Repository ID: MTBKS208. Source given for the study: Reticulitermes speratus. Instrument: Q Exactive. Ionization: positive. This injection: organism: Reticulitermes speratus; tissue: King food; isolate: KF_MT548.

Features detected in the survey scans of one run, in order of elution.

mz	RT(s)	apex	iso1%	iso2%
229.1799	3232	2.3e4	-	-
305.2681	3233	3.2e4	-	-
271.1541	3233	2.4e4	-	-
304.2869	3235	3.3e4	-	-
304.1839	3237	5.1e4	-	-
287.2005	3238	3.0e4	-	-
248.1129	3238	2.7e4	-	-
239.2005	3242	3.0e4	-	-
358.3032	3242	2.3e4	-	-
374.2904	3242	2.1e4	-	-
304.2929	3249	4.9e4	-	-
283.2630	3249	2.9e4	-	-
287.2728	3249	2.4e4	-	-
304.3037	3251	1.0e5	18	-
304.1881	3251	9.1e4	-	-
244.1908	3251	5.3e4	-	-
304.3135	3251	4.3e4	-	-
269.2473	3251	4.0e4	-	-
313.2733	3251	2.8e4	-	-
245.1383	3251	2.7e4	-	-
287.1661	3251	2.5e4	-	-
304.1789	3252	5.9e4	-	-
250.1188	3252	2.1e4	-	-
304.2148	3254	9.3e4	-	-
232.1543	3254	5.8e4	-	-
363.1728	3254	2.7e4	-	-
335.2212	3254	2.3e4	-	-
226.1591	3257	3.4e4	-	-
246.1701	3258	6.4e4	-	-
304.2944	3261	6.2e4	-	-
269.1380	3262	2.1e4	-	-
538.1437	3264	2.4e4	-	-
446.0068	3264	2.1e4	-	-
281.1418	3266	3.0e4	-	-
235.1905	3269	6.3e4	-	-
461.9809	3269	2.2e4	-	-
304.1937	3271	7.5e4	-	-
304.3076	3272	8.0e4	-	-
272.1858	3272	3.6e4	-	-
287.2769	3272	2.2e4	-	-
282.2790	3274	2.5e4	-	-
293.1751	3275	2.2e4	-	-
304.3130	3276	5.6e4	-	-
327.0777	3278	7.8e4	31	-
399.3468	3278	3.6e4	-	-
447.1174	3278	2.2e4	-	-
290.2311	3281	2.4e4	-	-
295.9566	3281	2.1e4	-	-
304.2768	3283	5.6e4	-	-
315.1797	3283	2.4e4	-	-
287.2733	3283	2.3e4	-	-
287.1655	3283	2.1e4	-	-
304.1892	3284	6.8e4	-	-
226.1801	3284	2.9e4	-	-
260.0556	3284	2.1e4	-	-
231.1591	3286	4.4e4	-	-
304.2870	3286	2.8e4	-	-
334.2219	3289	2.5e4	-	-
276.1210	3289	2.3e4	-	-
304.2249	3290	6.9e4	27	-
304.1830	3290	3.8e4	-	-
400.3058	3290	2.2e4	-	-
252.2170	3292	4.1e4	-	-
336.1056	3292	2.7e4	-	-
304.2926	3294	4.3e4	-	-
304.1997	3295	8.7e4	-	-
304.1937	3295	7.7e4	-	-
304.3080	3295	7.2e4	-	-
269.1748	3296	3.4e4	-	-
241.1434	3296	3.1e4	-	-
311.1043	3296	2.2e4	-	-
276.1440	3298	3.0e4	-	-
322.2485	3299	2.4e4	-	-
245.1747	3303	5.6e4	-	-
304.3179	3303	3.6e4	-	-
251.0000	3303	3.5e4	-	-
271.2055	3303	2.2e4	-	-
438.0771	3305	2.2e4	-	-
281.1656	3306	3.1e4	-	-
304.3205	3306	2.9e4	-	-
249.1484	3307	2.6e4	-	-
311.2936	3307	2.1e4	-	-
273.1851	3309	5.4e4	-	-
305.2359	3309	3.5e4	-	-
251.1278	3310	5.3e4	-	-
263.0540	3310	2.4e4	-	-
532.8990	3310	2.3e4	-	-
631.9631	3310	2.3e4	-	-
466.8507	3310	2.1e4	-	-
287.0891	3312	2.4e4	-	-
487.8719	3313	2.9e4	-	-
304.3034	3317	9.4e4	-	-
468.8454	3317	7.1e4	-	-
389.0953	3317	2.2e4	-	-
304.2045	3317	2.1e4	-	-
527.8593	3319	4.6e4	-	-
595.8093	3319	2.8e4	-	-
290.2314	3319	2.3e4	-	-
256.2632	3319	2.1e4	-	-
528.9046	3321	2.9e4	-	-
